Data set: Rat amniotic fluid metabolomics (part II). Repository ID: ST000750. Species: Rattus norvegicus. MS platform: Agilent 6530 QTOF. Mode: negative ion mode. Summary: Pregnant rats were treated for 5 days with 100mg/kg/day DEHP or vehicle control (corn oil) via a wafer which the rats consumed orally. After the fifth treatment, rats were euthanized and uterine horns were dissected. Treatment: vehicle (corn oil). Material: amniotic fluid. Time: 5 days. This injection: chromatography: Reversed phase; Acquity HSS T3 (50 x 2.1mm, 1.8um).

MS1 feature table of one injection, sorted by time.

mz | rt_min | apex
196.020 | 1.83 | 2.0e3
162.040 | 1.83 | 1.6e3
296.018 | 1.83 | 1.3e3
279.992 | 1.84 | 4.3e3
272.057 | 1.84 | 2.0e3
219.999 | 1.84 | 1.9e3
187.027 | 1.84 | 1.4e3
343.077 | 1.84 | 1.0e3
285.916 | 1.85 | 3.9e3
218.003 | 1.85 | 3.6e3
182.045 | 1.85 | 1.3e3
290.000 | 1.85 | 1.3e3
285.984 | 1.85 | 1.0e3
292.140 | 1.88 | 2.0e3
226.918 | 1.89 | 2.4e3
232.924 | 1.89 | 1.1e3
237.091 | 1.90 | 2.6e3
218.983 | 1.90 | 1.8e3
238.888 | 1.90 | 1.0e3
215.033 | 1.92 | 5.1e3
148.979 | 1.92 | 1.3e3
102.957 | 1.93 | 1.7e3
373.101 | 1.93 | 1.6e3
166.930 | 1.94 | 1.0e3
178.977 | 1.94 | 1.0e3
146.982 | 1.95 | 3.7e3
203.004 | 1.96 | 1.9e3
140.986 | 1.97 | 2.8e3
224.997 | 1.97 | 1.1e3
210.076 | 1.97 | 1.0e3
248.899 | 1.99 | 1.3e3
375.051 | 1.99 | 1.2e3
148.980 | 2.00 | 1.2e3
180.911 | 2.00 | 1.2e3
299.069 | 2.00 | 1.9e3
201.038 | 2.01 | 2.2e3
248.960 | 2.01 | 1.3e3
955.971 | 2.02 | 2.3e3
303.084 | 2.02 | 1.6e3
142.050 | 2.02 | 1.2e3
199.024 | 2.03 | 1.5e3
178.977 | 2.04 | 1.5e3
216.904 | 2.05 | 1.2e3
343.053 | 2.05 | 1.4e3
190.928 | 2.05 | 1.0e3
269.087 | 2.06 | 1.8e3
87.009 | 2.06 | 1.4e3
197.022 | 2.06 | 1.3e3
127.040 | 2.06 | 1.1e3
315.073 | 2.09 | 1.4e3
305.055 | 2.10 | 4.2e3
307.052 | 2.10 | 1.3e3
251.016 | 2.10 | 1.2e3
385.127 | 2.10 | 2.6e3
147.065 | 2.10 | 2.2e3
141.016 | 2.10 | 2.0e3
359.109 | 2.10 | 1.8e3
312.987 | 2.10 | 1.1e3
401.113 | 2.10 | 9.8e2
385.123 | 2.11 | 2.6e3
267.094 | 2.11 | 2.3e3
163.050 | 2.11 | 1.4e3
246.116 | 2.12 | 1.5e3
178.980 | 2.12 | 9.7e2
234.986 | 2.13 | 2.3e3
251.014 | 2.13 | 1.2e3
216.907 | 2.13 | 1.1e3
245.000 | 2.14 | 2.1e3
319.086 | 2.14 | 1.2e3
295.097 | 2.15 | 3.3e3
204.087 | 2.15 | 2.9e3
133.050 | 2.15 | 1.6e3
267.032 | 2.15 | 1.3e3
265.036 | 2.15 | 3.0e3
327.025 | 2.15 | 2.6e3
345.105 | 2.15 | 2.2e3
391.133 | 2.16 | 1.5e3
71.051 | 2.16 | 1.3e3
437.142 | 2.16 | 1.2e3
337.041 | 2.17 | 1.9e3
216.087 | 2.18 | 3.3e3
303.081 | 2.18 | 3.1e3
257.076 | 2.18 | 3.0e3
208.970 | 2.18 | 1.7e3
253.069 | 2.19 | 3.6e3
178.974 | 2.20 | 9.8e2
116.069 | 2.20 | 3.2e3
185.039 | 2.20 | 1.5e3
172.999 | 2.21 | 3.7e3
244.998 | 2.21 | 2.1e3
251.015 | 2.21 | 1.5e3
463.103 | 2.21 | 1.3e3
227.053 | 2.22 | 3.9e3
243.133 | 2.22 | 1.3e3
337.067 | 2.23 | 1.5e3
433.122 | 2.25 | 1.6e3
401.111 | 2.25 | 1.5e3
423.094 | 2.25 | 9.9e2
299.074 | 2.25 | 1.2e3
231.045 | 2.25 | 1.1e3
190.928 | 2.26 | 1.1e3
283.068 | 2.27 | 1.2e3
312.984 | 2.27 | 1.0e3
325.108 | 2.27 | 1.0e3
166.928 | 2.27 | 9.9e2
140.986 | 2.31 | 2.9e3
178.979 | 2.33 | 1.1e3
242.943 | 2.34 | 2.7e3
299.069 | 2.34 | 1.6e3
185.042 | 2.35 | 1.3e3
232.921 | 2.35 | 1.1e3
180.972 | 2.35 | 1.9e3
332.079 | 2.37 | 1.6e3
296.098 | 2.37 | 1.2e3
275.055 | 2.38 | 4.4e3
289.944 | 2.38 | 3.5e3
276.082 | 2.38 | 3.1e3
291.941 | 2.38 | 2.2e3
310.001 | 2.38 | 1.4e3
154.918 | 2.38 | 1.2e3
207.057 | 2.38 | 1.1e3
338.048 | 2.38 | 1.1e3
407.074 | 2.38 | 9.7e2
300.046 | 2.39 | 5.5e3
218.102 | 2.39 | 3.4e3
331.093 | 2.39 | 1.6e3
68.996 | 2.39 | 1.0e3
419.047 | 2.40 | 5.5e3
445.120 | 2.40 | 5.0e3
239.077 | 2.40 | 2.4e3
352.003 | 2.40 | 2.0e3
345.994 | 2.40 | 1.7e3
299.973 | 2.40 | 1.5e3
443.139 | 2.40 | 1.3e3
404.156 | 2.40 | 3.4e3
421.045 | 2.40 | 2.1e3
243.134 | 2.40 | 2.0e3
99.009 | 2.40 | 1.9e3
301.057 | 2.40 | 1.7e3
262.058 | 2.40 | 1.2e3
405.154 | 2.40 | 9.7e2
585.116 | 2.41 | 4.0e3
584.122 | 2.41 | 3.2e3
186.041 | 2.41 | 2.6e3
590.147 | 2.41 | 2.0e3
345.134 | 2.41 | 1.3e3
215.100 | 2.41 | 1.0e3
135.029 | 2.42 | 4.0e3
218.048 | 2.42 | 1.4e3
708.224 | 2.42 | 1.0e3
429.074 | 2.43 | 4.1e3
589.154 | 2.43 | 2.4e3
428.065 | 2.43 | 1.8e3
195.051 | 2.43 | 1.8e3
144.066 | 2.43 | 1.7e3
725.253 | 2.43 | 1.3e3
225.056 | 2.43 | 1.3e3
236.074 | 2.43 | 1.2e3
906.299 | 2.43 | 1.0e3
257.077 | 2.44 | 3.7e3
295.046 | 2.44 | 2.6e3
711.227 | 2.44 | 2.4e3
601.166 | 2.44 | 1.8e3
787.224 | 2.44 | 1.6e3
616.137 | 2.44 | 1.0e3
474.076 | 2.44 | 1.0e3
471.075 | 2.45 | 3.0e3
303.082 | 2.45 | 2.9e3
246.111 | 2.45 | 2.2e3
472.072 | 2.45 | 1.5e3
713.455 | 2.45 | 1.2e3
317.066 | 2.45 | 1.2e3
389.116 | 2.45 | 1.1e3
465.067 | 2.45 | 1.0e3
128.035 | 2.45 | 9.6e2
344.134 | 2.45 | 5.7e3
719.236 | 2.45 | 2.7e3
420.045 | 2.45 | 2.3e3
210.076 | 2.45 | 2.1e3
267.096 | 2.45 | 1.9e3
482.091 | 2.45 | 1.0e3
172.060 | 2.45 | 9.8e2
710.224 | 2.46 | 5.4e3
470.079 | 2.46 | 3.6e3
261.061 | 2.46 | 2.6e3
202.046 | 2.46 | 2.1e3
355.146 | 2.46 | 1.5e3
270.043 | 2.46 | 1.4e3
586.120 | 2.46 | 1.2e3
600.164 | 2.47 | 4.8e3
554.166 | 2.47 | 1.2e3
518.182 | 2.47 | 1.0e3
418.040 | 2.48 | 3.4e3
487.094 | 2.48 | 2.1e3
606.179 | 2.48 | 2.0e3
428.069 | 2.48 | 1.5e3
446.140 | 2.48 | 1.3e3
405.073 | 2.48 | 1.2e3
591.151 | 2.48 | 1.2e3
474.072 | 2.48 | 1.1e3
481.089 | 2.49 | 4.0e3
409.091 | 2.49 | 1.8e3
235.072 | 2.50 | 5.0e3
296.099 | 2.50 | 2.9e3
461.176 | 2.50 | 1.5e3
668.148 | 2.50 | 1.2e3
109.029 | 2.50 | 1.2e3
403.074 | 2.51 | 2.1e3
332.080 | 2.51 | 1.9e3
461.179 | 2.51 | 1.4e3
237.067 | 2.51 | 1.4e3
443.142 | 2.51 | 1.2e3
477.077 | 2.51 | 1.0e3
290.016 | 2.51 | 2.4e3
219.000 | 2.51 | 2.2e3
206.996 | 2.51 | 1.6e3
376.045 | 2.51 | 1.2e3
295.039 | 2.52 | 1.6e3
310.002 | 2.53 | 1.1e3
327.092 | 2.53 | 1.0e3
351.996 | 2.54 | 1.6e3
129.020 | 2.55 | 4.1e3
362.017 | 2.55 | 2.4e3
347.109 | 2.56 | 9.9e2
597.182 | 2.57 | 2.5e3
197.021 | 2.57 | 1.5e3
406.161 | 2.57 | 1.3e3
303.084 | 2.57 | 1.2e3
219.079 | 2.59 | 1.3e3
226.918 | 2.61 | 1.2e3
208.968 | 2.62 | 1.0e3
188.056 | 2.64 | 2.5e3
226.921 | 2.64 | 1.1e3
207.931 | 2.65 | 1.1e3
180.972 | 2.66 | 2.3e3
190.928 | 2.66 | 1.2e3
186.929 | 2.66 | 1.1e3
357.085 | 2.66 | 1.2e3
179.045 | 2.67 | 1.2e3
191.019 | 2.68 | 2.3e3
248.960 | 2.68 | 1.4e3
225.086 | 2.69 | 3.6e3
207.049 | 2.69 | 1.2e3
226.918 | 2.69 | 1.2e3
164.938 | 2.71 | 3.8e3
304.913 | 2.71 | 1.0e3
89.025 | 2.74 | 4.5e3
178.977 | 2.74 | 1.5e3
339.051 | 2.74 | 1.1e3
355.075 | 2.75 | 1.9e3
359.146 | 2.76 | 2.2e3
281.084 | 2.76 | 1.0e3
87.046 | 2.77 | 1.9e3
310.932 | 2.79 | 1.4e3
199.023 | 2.79 | 1.1e3
102.957 | 2.80 | 2.1e3
294.084 | 2.80 | 1.4e3
179.054 | 2.80 | 1.3e3
284.057 | 2.81 | 3.8e3
242.943 | 2.82 | 3.5e3
233.020 | 2.83 | 1.4e3
218.979 | 2.83 | 1.3e3
235.926 | 2.84 | 9.7e2
157.011 | 2.85 | 3.9e3
207.050 | 2.85 | 1.2e3
201.037 | 2.86 | 1.4e3
166.925 | 2.86 | 1.2e3
215.035 | 2.86 | 2.9e3
197.023 | 2.86 | 1.4e3
148.980 | 2.86 | 1.1e3
185.042 | 2.88 | 4.1e3
232.918 | 2.88 | 1.1e3
146.982 | 2.89 | 3.1e3
229.069 | 2.89 | 1.5e3
215.038 | 2.90 | 2.9e3
161.080 | 2.90 | 1.9e3
130.962 | 2.91 | 1.1e3
217.033 | 2.91 | 9.8e2
330.115 | 2.94 | 4.3e3
317.070 | 2.96 | 1.0e3
613.264 | 2.98 | 1.6e3
384.142 | 2.98 | 1.3e3
332.098 | 2.98 | 1.1e3
360.035 | 2.98 | 9.9e2
358.147 | 2.99 | 1.3e3
368.973 | 3.00 | 3.0e3
230.951 | 3.00 | 1.5e3
655.175 | 3.00 | 9.8e2
285.005 | 3.00 | 9.8e2
240.979 | 3.01 | 2.0e3
318.037 | 3.01 | 1.3e3
225.087 | 3.06 | 2.8e3
346.042 | 3.06 | 1.1e3
422.064 | 3.07 | 1.4e3
357.084 | 3.07 | 9.7e2
164.934 | 3.08 | 1.5e3
340.037 | 3.08 | 1.2e3
406.021 | 3.08 | 1.2e3
308.083 | 3.09 | 1.1e3
318.034 | 3.11 | 1.5e3
131.036 | 3.11 | 9.7e2
344.047 | 3.12 | 2.6e3
527.180 | 3.13 | 5.2e3
527.109 | 3.13 | 3.3e3
288.092 | 3.13 | 1.5e3
354.078 | 3.14 | 5.7e3
345.974 | 3.16 | 2.9e3
416.053 | 3.16 | 2.7e3
406.025 | 3.17 | 1.1e3
522.168 | 3.19 | 1.3e3
306.992 | 3.19 | 1.1e3
370.044 | 3.20 | 1.2e3
164.937 | 3.20 | 1.1e3
307.999 | 3.20 | 1.1e3
349.065 | 3.21 | 1.4e3
277.066 | 3.21 | 2.2e3
355.080 | 3.21 | 1.0e3
302.057 | 3.23 | 2.6e3
595.160 | 3.23 | 1.3e3
278.060 | 3.24 | 5.8e3
511.138 | 3.25 | 2.6e3
589.153 | 3.25 | 2.1e3
332.096 | 3.26 | 1.8e3
318.040 | 3.26 | 1.7e3
383.103 | 3.26 | 1.5e3
768.266 | 3.26 | 1.1e3
513.133 | 3.26 | 1.1e3
339.050 | 3.26 | 1.1e3
731.217 | 3.26 | 9.7e2
758.247 | 3.26 | 2.0e3
346.105 | 3.26 | 1.6e3
573.130 | 3.26 | 1.6e3
623.192 | 3.26 | 1.5e3
527.179 | 3.27 | 5.5e3
146.082 | 3.27 | 5.1e3
490.126 | 3.27 | 4.6e3
527.109 | 3.27 | 4.5e3
710.245 | 3.27 | 3.2e3
941.381 | 3.27 | 2.6e3
481.179 | 3.27 | 2.2e3
752.231 | 3.27 | 1.6e3
462.190 | 3.27 | 1.4e3
993.322 | 3.27 | 1.3e3
308.090 | 3.27 | 1.2e3
678.297 | 3.27 | 1.0e3
453.095 | 3.28 | 3.6e3
342.970 | 3.28 | 3.5e3
579.140 | 3.28 | 2.9e3
344.970 | 3.28 | 2.8e3
306.991 | 3.28 | 2.2e3
380.942 | 3.28 | 2.2e3
378.945 | 3.28 | 2.1e3
762.258 | 3.28 | 1.8e3
475.171 | 3.28 | 1.8e3
431.113 | 3.28 | 1.8e3
526.103 | 3.28 | 1.7e3
234.098 | 3.28 | 1.1e3
256.221 | 3.28 | 1.0e3
432.112 | 3.28 | 9.8e2
343.977 | 3.30 | 4.2e3
357.178 | 3.31 | 1.2e3
416.050 | 3.31 | 2.3e3
330.117 | 3.32 | 3.9e3
422.066 | 3.32 | 1.1e3
279.989 | 3.33 | 1.1e3
176.035 | 3.34 | 1.1e3
190.926 | 3.35 | 1.1e3
149.028 | 3.36 | 3.4e3
304.914 | 3.36 | 1.1e3
217.023 | 3.39 | 1.5e3
253.031 | 3.39 | 1.3e3
197.023 | 3.40 | 1.1e3
180.972 | 3.41 | 2.3e3
310.931 | 3.41 | 1.2e3
166.925 | 3.41 | 1.2e3
190.928 | 3.41 | 1.2e3
249.037 | 3.41 | 1.0e3
232.919 | 3.42 | 1.2e3
248.960 | 3.43 | 1.4e3
218.983 | 3.43 | 1.0e3
157.012 | 3.44 | 2.9e3
146.982 | 3.44 | 1.9e3
207.931 | 3.44 | 9.6e2
242.943 | 3.45 | 3.4e3
164.933 | 3.45 | 3.1e3
102.957 | 3.45 | 1.8e3
215.034 | 3.45 | 1.6e3
177.012 | 3.47 | 1.7e3
270.097 | 3.47 | 1.3e3
229.069 | 3.48 | 5.3e3
247.013 | 3.48 | 1.5e3
321.095 | 3.48 | 1.5e3
178.977 | 3.48 | 1.3e3
342.151 | 3.48 | 1.2e3
201.037 | 3.48 | 1.1e3
297.118 | 3.48 | 1.1e3
343.127 | 3.49 | 3.2e3
71.051 | 3.49 | 1.5e3
339.057 | 3.50 | 3.9e3
260.067 | 3.50 | 1.5e3
